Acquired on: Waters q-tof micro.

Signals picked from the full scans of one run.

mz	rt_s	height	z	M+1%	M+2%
664.589	355	9.1e3	1	45	15
685.517	355	5.5e3	-	-	-
791.560	355	1.9e3	-	-	-
808.619	355	1.9e3	-	-	-
770.595	355	1.9e3	-	-	-
846.674	355	1.1e4	1	58	-
826.633	355	7.3e3	-	-	-
631.619	355	3.0e3	1	34	-
647.558	355	2.3e3	-	-	-
805.591	355	2.2e3	-	-	-
648.560	355	1.9e3	-	-	-
669.540	356	7.6e3	1	42	14
868.733	356	7.5e3	-	-	-
692.619	356	2.3e3	1	49	-
744.587	356	2.3e3	-	-	-
870.724	356	1.5e3	1	26	-
797.586	356	1.5e3	-	-	-
648.627	356	1.1e4	1	50	17
896.706	356	2.3e3	1	34	-
690.600	356	2.2e3	1	48	-
890.664	356	2.0e3	-	-	-
878.686	356	1.9e3	-	-	-
900.645	356	1.7e3	1	50	-
607.563	356	1.5e3	-	-	-
854.707	356	3.8e3	1	40	-
836.680	356	1.9e3	-	-	-
838.584	356	1.4e3	1	32	98
770.573	356	3.4e3	-	-	-
827.640	356	3.0e3	-	-	-
946.726	356	1.8e3	-	-	-
711.531	356	1.8e3	-	-	-
786.597	356	1.5e3	-	-	-
655.568	356	1.5e3	-	-	-
856.675	356	1.5e3	1	40	-
852.684	357	1.1e4	1	55	-
770.561	357	3.1e3	-	-	-
677.546	357	2.0e3	-	-	-
804.646	357	1.9e3	1	63	-
827.692	357	1.6e3	-	-	-
920.707	357	3.8e3	-	-	-
874.663	357	2.3e3	1	45	-
631.526	357	2.5e3	-	-	-
906.697	357	1.7e3	1	56	-
695.547	357	2.2e3	1	53	-
711.529	357	1.9e3	-	-	-
679.566	357	1.7e3	1	36	-
921.714	358	2.3e3	-	-	-
626.573	358	1.5e3	1	56	-
708.511	358	3.4e3	-	-	-
647.502	358	2.8e3	1	40	22
673.515	358	1.8e3	1	53	37
186.222	358	1.4e3	-	-	-
653.549	358	3.6e3	-	-	-
842.718	358	1.8e3	1	78	-
800.612	358	5.7e3	-	-	-
837.680	358	2.8e3	1	75	-
654.615	358	2.6e3	-	-	-
694.614	358	1.8e3	-	-	-
657.538	358	1.5e3	-	-	-
722.510	359	1.7e3	-	-	-
822.624	359	8.5e3	1	54	-
767.660	359	5.1e3	1	33	-
604.603	359	2.2e3	1	42	-
802.644	359	1.9e3	-	-	-
654.551	359	1.4e3	1	56	-
766.658	359	1.0e4	1	51	16
830.665	359	9.8e3	1	46	-
852.671	359	4.1e3	1	44	-
878.671	359	1.8e3	-	-	-
813.687	359	5.5e3	-	-	-
878.686	359	2.0e3	-	-	-
876.691	359	1.8e3	-	-	-
800.643	360	1.2e4	-	-	-
856.681	360	9.1e3	1	64	26
690.650	360	5.2e3	1	43	-
793.684	360	1.7e3	-	-	-
782.598	360	1.4e3	-	-	-
826.665	360	6.7e3	-	-	-
882.696	360	2.4e3	1	62	-
850.671	360	3.5e3	1	55	-
814.688	360	2.6e3	-	-	-
869.692	360	1.7e3	-	-	-
832.238	360	1.5e3	-	-	-
833.241	360	1.4e3	1	53	43
868.706	360	1.3e3	-	-	-
801.647	360	5.8e3	-	-	-
790.554	360	2.1e3	-	-	-
833.248	360	1.5e3	1	51	41
946.726	360	3.2e3	1	42	-
784.613	360	2.4e3	1	53	-
690.599	361	2.7e3	-	-	-
972.749	361	2.2e3	1	63	-
947.722	361	1.5e3	-	-	-
879.678	361	1.4e3	1	77	-
822.669	361	3.2e3	1	68	-
801.661	361	4.5e3	-	-	-
622.613	361	4.2e3	1	48	13
944.714	361	6.9e3	1	60	-
326.379	361	1.4e3	-	-	-
690.606	361	5.4e3	-	-	-
